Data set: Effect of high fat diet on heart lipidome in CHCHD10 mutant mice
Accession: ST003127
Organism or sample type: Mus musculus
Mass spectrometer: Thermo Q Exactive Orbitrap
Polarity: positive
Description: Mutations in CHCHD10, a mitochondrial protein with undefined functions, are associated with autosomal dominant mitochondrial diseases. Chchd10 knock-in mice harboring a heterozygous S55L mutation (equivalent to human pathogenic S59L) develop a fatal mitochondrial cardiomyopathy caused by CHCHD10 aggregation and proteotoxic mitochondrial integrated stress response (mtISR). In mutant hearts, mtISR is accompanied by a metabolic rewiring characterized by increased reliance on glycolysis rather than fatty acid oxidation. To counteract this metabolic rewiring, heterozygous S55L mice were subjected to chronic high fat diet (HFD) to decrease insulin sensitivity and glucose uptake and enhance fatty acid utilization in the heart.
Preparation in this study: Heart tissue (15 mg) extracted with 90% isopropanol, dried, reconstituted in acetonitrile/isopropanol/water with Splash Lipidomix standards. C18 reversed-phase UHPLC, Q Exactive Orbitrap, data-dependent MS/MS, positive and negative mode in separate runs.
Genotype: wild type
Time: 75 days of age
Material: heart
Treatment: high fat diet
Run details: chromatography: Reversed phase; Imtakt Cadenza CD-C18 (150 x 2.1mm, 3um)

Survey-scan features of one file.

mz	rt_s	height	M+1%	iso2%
1031.809	1345	1.2e6	72	43
812.696	1345	1.2e6	-	-
680.617	1345	1.1e6	59	-
878.743	1345	1.0e6	-	-
1004.789	1345	8.9e5	69	-
758.628	1345	7.8e5	-	-
676.659	1345	6.7e5	-	-
982.782	1345	5.5e5	69	-
698.607	1345	5.3e5	-	-
988.852	1345	5.1e5	89	-
694.671	1345	3.8e5	-	-
774.541	1345	3.7e5	-	-
597.487	1347	4.6e6	47	-
644.634	1347	2.2e6	45	-
879.744	1347	1.2e6	-	-
853.728	1347	8.0e5	79	-
389.304	1347	7.7e5	-	-
706.632	1347	4.9e5	-	-
759.572	1347	4.9e5	-	-
734.570	1347	4.6e5	-	-
633.530	1347	4.3e5	-	-
887.732	1347	4.0e5	-	-
1080.819	1347	3.6e5	85	-
975.842	1347	3.5e5	-	-
634.586	1347	3.3e5	-	-
282.279	1347	3.3e5	-	-
874.785	1347	3.0e5	-	-
881.473	1347	2.9e5	-	-
620.573	1347	2.9e5	-	-
613.570	1348	5.7e6	61	-
835.599	1348	3.5e6	55	23
1056.820	1348	3.4e6	66	-
841.680	1348	3.1e6	63	23
726.637	1348	2.3e6	35	-
856.717	1348	1.0e6	-	-
385.273	1348	7.3e5	-	-
1061.774	1348	6.6e5	51	-
840.683	1348	5.5e5	-	-
744.648	1348	5.1e5	76	-
1153.825	1348	4.9e5	-	-
1039.793	1348	4.8e5	93	-
715.564	1348	4.6e5	-	-
545.508	1348	3.8e5	-	-
960.819	1348	3.5e5	-	-
676.999	1348	3.2e5	-	-
662.643	1349	3.0e6	50	14
680.665	1349	1.1e6	68	-
916.706	1349	6.7e5	54	-
782.569	1349	6.7e5	-	-
806.569	1349	5.7e5	-	-
870.694	1349	5.3e5	-	-
1016.802	1349	5.1e5	79	-
840.727	1349	4.9e5	-	-
837.734	1349	3.6e5	-	-
784.700	1349	3.3e5	-	-
737.748	1350	4.0e6	54	11
723.732	1350	3.3e6	51	19
1170.851	1350	2.2e6	52	34
658.611	1350	2.1e6	-	-
627.535	1350	1.4e6	-	-
718.634	1350	1.1e6	57	-
600.606	1350	1.1e6	48	-
662.946	1350	6.9e5	-	-
823.717	1350	4.0e5	-	-
531.407	1351	2.7e6	-	-
372.319	1351	1.2e6	-	-
694.682	1351	8.6e5	-	-
673.518	1351	7.9e5	67	-
1058.815	1352	3.8e6	64	30
608.670	1352	3.4e6	52	-
700.623	1352	3.3e6	57	-
752.674	1352	2.9e6	52	-
766.691	1352	2.6e6	48	8
778.689	1352	2.2e6	44	-
1030.804	1352	1.8e6	-	-
792.706	1352	1.5e6	73	-
738.659	1352	1.5e6	44	29
651.535	1352	1.2e6	-	-
764.677	1352	1.0e6	65	-
665.589	1352	7.0e5	-	-
720.686	1352	7.0e5	-	-
687.553	1352	6.4e5	-	-
750.659	1352	6.3e5	62	-
749.639	1352	6.0e5	-	-
818.720	1352	5.4e5	-	-
783.572	1352	5.2e5	-	-
659.595	1354	3.6e6	36	-
409.330	1354	3.2e6	29	-
676.623	1354	1.9e6	52	-
383.315	1354	1.8e6	28	-
547.472	1354	1.8e6	40	-
796.632	1354	1.4e6	-	-
1075.841	1354	1.4e6	64	-
832.708	1354	1.2e6	54	-
858.719	1354	9.4e5	67	-
1006.781	1354	8.8e5	59	-
781.612	1354	7.8e5	52	-
526.430	1354	3.6e5	-	-
921.311	1355	6.8e6	80	50
1055.296	1356	1.4e6	80	-
813.686	1356	1.4e6	-	-
1054.294	1356	1.3e6	-	-
880.756	1356	9.7e5	-	-
895.738	1356	6.1e5	-	-
1187.751	1356	5.8e5	86	-
744.555	1356	5.8e5	-	-
337.273	1357	4.5e6	26	-
617.512	1357	3.7e6	47	16
787.665	1357	2.3e6	-	-
1169.738	1357	1.7e6	61	-
907.777	1357	1.6e6	-	-
851.479	1357	1.4e6	66	-
759.633	1357	7.0e5	-	-
790.626	1357	5.6e5	-	-
610.539	1357	5.3e5	-	-
870.726	1357	4.9e5	-	-
661.603	1357	4.3e5	-	-
395.351	1357	4.1e5	-	-
882.717	1357	3.7e5	-	-
877.805	1357	3.7e5	-	-
610.182	1357	2.8e5	-	-
694.633	1358	6.7e6	52	14
833.471	1358	3.7e6	50	-
781.458	1358	3.3e6	36	-
932.789	1358	2.2e6	-	-
850.498	1358	2.1e6	-	-
1051.841	1358	9.4e5	86	-
367.320	1358	8.8e5	-	-
754.651	1358	8.6e5	61	-
728.652	1358	5.9e5	-	-
783.689	1358	4.4e5	-	-
621.485	1358	3.3e5	-	-
903.819	1358	3.2e5	-	-
1034.814	1359	3.6e6	71	25
634.541	1359	2.1e6	-	-
370.404	1359	1.1e6	30	-
808.702	1359	8.8e5	-	-
982.783	1359	3.7e5	-	-
607.565	1361	5.2e6	42	-
369.336	1361	9.8e5	26	-
869.722	1361	8.3e5	-	-
784.640	1361	7.0e5	71	-
808.581	1361	3.0e5	-	-
633.581	1362	2.8e6	43	-
341.304	1362	2.6e6	27	-
702.637	1362	1.4e6	62	-
686.615	1362	1.4e6	24	-
676.658	1362	1.2e6	49	-
782.684	1362	6.6e5	-	-
900.739	1362	5.5e5	-	-
872.768	1362	3.4e5	-	-
699.255	1362	3.1e5	-	-
387.288	1362	3.1e5	-	-
620.706	1363	6.9e6	48	11
720.650	1363	2.2e6	45	-
886.748	1363	1.5e6	-	-
874.721	1363	1.4e6	62	-
587.504	1363	1.1e6	50	-
635.544	1363	9.8e5	-	-
639.648	1363	9.3e5	-	-
682.669	1363	9.2e5	59	-
658.647	1363	7.8e5	53	-
712.681	1363	7.2e5	65	-
340.292	1363	5.5e5	-	-
958.804	1363	4.3e5	-	-
651.589	1363	4.3e5	-	-
1015.792	1363	4.1e5	-	-
896.740	1363	4.1e5	-	-
824.733	1363	3.3e5	-	-
627.610	1363	3.0e5	-	-
649.517	1364	6.2e6	48	-
609.581	1364	2.5e6	41	-
565.554	1364	2.3e6	47	-
591.571	1364	2.2e6	50	-
737.748	1364	2.2e6	48	-
751.764	1364	2.2e6	48	-
583.566	1364	1.9e6	42	-
792.553	1364	1.6e6	46	-
933.792	1364	1.3e6	-	-
881.758	1364	1.3e6	69	-
614.622	1364	1.1e6	37	-
708.697	1364	1.1e6	40	-
912.764	1364	1.1e6	75	-
313.273	1364	1.0e6	25	-
723.732	1364	9.2e5	52	-
809.706	1364	5.9e5	-	-
310.310	1364	5.6e5	-	-
383.330	1364	5.3e5	-	-
817.708	1364	4.9e5	-	-
672.627	1364	4.6e5	-	-
264.268	1364	4.4e5	-	-
676.999	1364	2.9e5	-	-
798.680	1364	2.9e5	-	-
722.628	1365	5.6e6	54	16
1058.835	1365	1.8e6	88	57
855.742	1365	1.7e6	65	-
1010.813	1365	1.4e6	65	29
694.681	1365	1.4e6	55	-
661.612	1365	1.2e6	-	-
761.646	1365	1.0e6	-	-
662.616	1365	9.3e5	-	-
829.725	1365	8.7e5	51	-
1042.817	1365	8.6e5	70	-
644.608	1365	8.5e5	-	-
762.597	1365	4.1e5	-	-
1027.841	1365	3.3e5	-	-
822.717	1365	3.1e5	58	-
1032.820	1366	2.2e6	64	-
651.534	1366	2.0e6	46	-
1130.314	1366	1.5e6	78	37
670.597	1366	1.4e6	53	-
608.633	1366	1.2e6	47	-
887.751	1366	8.9e5	-	-
626.606	1366	6.8e5	-	-
572.524	1366	3.6e5	-	-
1041.807	1366	3.5e5	-	-
661.951	1366	3.3e5	-	-
613.518	1366	3.3e5	-	-
814.631	1366	3.0e5	-	-
776.557	1366	3.0e5	-	-
537.536	1366	2.9e5	-	-
994.329	1368	6.2e6	89	88
635.596	1368	1.3e6	62	-
1128.315	1368	1.2e6	103	-
617.584	1368	8.5e5	55	-
673.517	1368	3.7e5	-	-
600.588	1368	3.5e5	-	-
599.582	1368	3.1e5	-	-
684.201	1368	3.0e5	-	-
653.626	1368	2.9e5	-	-
872.710	1369	3.1e6	70	-
678.639	1369	7.4e5	55	-
748.643	1369	6.0e5	61	-
945.744	1369	3.3e5	-	-
760.644	1370	1.9e6	-	-
786.658	1370	1.9e6	-	-
796.700	1370	8.8e5	67	-
908.789	1371	2.1e6	-	-
834.716	1371	1.8e6	63	-
835.486	1371	9.1e5	53	-
1028.802	1371	7.0e5	68	-
704.690	1371	6.9e5	52	-
708.648	1371	5.6e5	-	-
652.624	1371	5.5e5	-	-
923.768	1371	5.0e5	-	-
1171.754	1371	5.0e5	75	-
853.496	1371	4.1e5	-	-
1018.817	1371	4.0e5	-	-
384.419	1371	4.0e5	-	-
682.633	1372	7.5e5	49	-
699.594	1372	3.9e5	-	-
1054.818	1372	3.7e5	68	-
793.613	1373	3.3e5	-	-
810.659	1373	2.9e5	-	-
820.846	1373	2.8e5	-	-
828.649	1374	2.7e6	64	24
934.804	1374	2.2e6	67	-
653.662	1374	2.2e6	27	-
909.792	1374	1.3e6	36	-
696.685	1374	1.3e6	52	-
754.667	1374	8.6e5	-	-
794.619	1374	7.7e5	-	-
636.555	1374	7.1e5	54	-
852.516	1374	6.9e5	55	-
944.739	1374	5.1e5	-	-
942.809	1374	3.6e5	88	-
645.543	1374	3.3e5	-	-
664.659	1376	3.0e6	48	12
646.648	1376	2.1e6	46	15
860.732	1376	1.9e6	61	-
871.736	1376	1.8e6	-	-
892.720	1376	8.6e5	66	39
840.761	1376	7.0e5	-	-
653.548	1376	6.2e5	-	-
784.585	1376	5.1e5	59	-
726.695	1376	5.0e5	-	-
661.951	1376	4.2e5	-	-
675.534	1376	4.1e5	-	-
780.670	1376	3.7e5	-	-
774.660	1376	3.6e5	-	-
746.565	1376	3.4e5	-	-
850.751	1376	3.2e5	-	-
709.651	1376	2.9e5	-	-
1068.348	1377	4.2e6	107	95
437.362	1377	1.3e6	27	-
806.722	1377	1.1e6	71	-
820.737	1377	1.0e6	58	26
1004.803	1377	8.7e5	80	-
875.767	1377	6.6e5	74	-
832.739	1377	4.7e5	47	-
974.870	1377	4.4e5	-	-
899.761	1377	4.4e5	-	-
939.783	1377	4.0e5	-	-
959.845	1377	3.6e5	84	-
936.763	1377	3.4e5	-	-
777.671	1377	3.4e5	-	-
961.861	1377	3.3e5	-	-
937.821	1377	3.3e5	-	-
866.778	1378	3.9e6	58	20
780.706	1378	1.7e6	50	-
857.758	1378	1.5e6	79	24
615.534	1378	1.5e6	49	-
794.721	1378	1.4e6	-	-
549.487	1378	1.1e6	49	-
810.717	1378	9.7e5	-	-
766.691	1378	9.1e5	58	-
728.654	1378	8.9e5	52	-
411.346	1378	8.9e5	32	-
551.503	1378	8.9e5	57	-
806.686	1378	7.8e5	69	-
972.857	1378	7.5e5	59	-
730.669	1378	7.5e5	64	-
338.341	1378	7.4e5	25	-
792.707	1378	6.7e5	-	-
839.751	1378	6.7e5	-	-
622.649	1378	6.2e5	-	-
1030.818	1378	5.9e5	-	-
778.691	1378	5.8e5	-	-
1035.815	1378	5.6e5	-	-
976.888	1378	5.4e5	-	-
945.828	1378	4.8e5	-	-
784.659	1378	4.7e5	-	-
1182.927	1378	4.2e5	106	-
482.405	1378	3.9e5	-	-
663.949	1378	3.8e5	-	-
962.875	1378	3.5e5	-	-
660.952	1378	3.3e5	-	-
958.842	1378	3.3e5	-	-
918.810	1379	5.3e6	61	-
687.626	1379	1.7e6	43	-
704.654	1379	9.5e5	-	-
872.740	1379	9.1e5	-	-
752.676	1379	7.9e5	55	-
409.331	1379	7.8e5	-	-
910.748	1379	6.1e5	53	-
969.834	1379	5.7e5	79	-
722.663	1380	2.0e6	-	-
1042.818	1380	1.3e6	88	25
636.701	1380	5.3e5	-	-
809.491	1382	3.5e6	43	-
696.650	1382	2.1e6	48	-
902.813	1382	7.2e5	-	-
575.503	1383	5.8e6	-	-
833.584	1383	2.7e6	-	-
914.780	1383	2.6e6	76	-
883.771	1383	1.6e6	-	-
543.491	1383	1.0e6	-	-
980.804	1383	1.0e6	-	-
880.758	1383	9.1e5	-	-
369.351	1383	5.8e5	-	-
441.299	1384	6.9e6	34	-
629.549	1384	6.4e6	-	-
739.566	1384	4.9e6	55	-
699.534	1384	4.7e6	60	-
888.764	1384	4.5e6	60	-
599.553	1384	4.3e6	54	-
507.346	1384	3.8e6	34	-
838.666	1384	3.7e6	-	-
727.566	1384	3.3e6	54	-
545.508	1384	3.2e6	32	-
575.409	1384	3.2e6	-	-
373.237	1384	3.0e6	-	-
796.554	1384	2.9e6	-	-
1142.366	1384	2.7e6	93	110
589.425	1384	2.5e6	49	-
685.519	1384	2.4e6	54	20
495.346	1384	2.4e6	-	-
631.471	1384	2.3e6	63	-
477.445	1384	2.1e6	28	-
521.362	1384	2.1e6	-	-
341.320	1384	2.0e6	-	-
409.382	1384	2.0e6	28	-
576.413	1384	2.0e6	-	-
427.284	1384	1.9e6	-	-
781.611	1384	1.9e6	34	-
259.242	1384	1.9e6	-	-
796.569	1384	1.8e6	-	-
864.706	1384	1.8e6	-	-
395.367	1384	1.8e6	36	-
865.708	1384	1.7e6	35	-
381.351	1384	1.6e6	-	-
824.662	1384	1.6e6	-	-
657.487	1384	1.5e6	33	-
413.268	1384	1.5e6	-	-
263.127	1384	1.5e6	-	-
453.300	1384	1.4e6	-	-
381.242	1384	1.3e6	-	-
374.240	1384	1.3e6	-	-
355.226	1384	1.3e6	-	-
313.288	1384	1.3e6	35	-
367.336	1384	1.3e6	-	-
832.701	1384	1.2e6	-	-
271.241	1384	1.1e6	-	-
796.731	1384	9.6e5	-	-
401.268	1384	5.6e5	-	-
435.398	1384	4.7e5	-	-
385.237	1384	4.4e5	-	-
777.617	1385	6.9e6	57	-
763.602	1385	4.8e6	61	23
331.190	1385	3.7e6	10	-
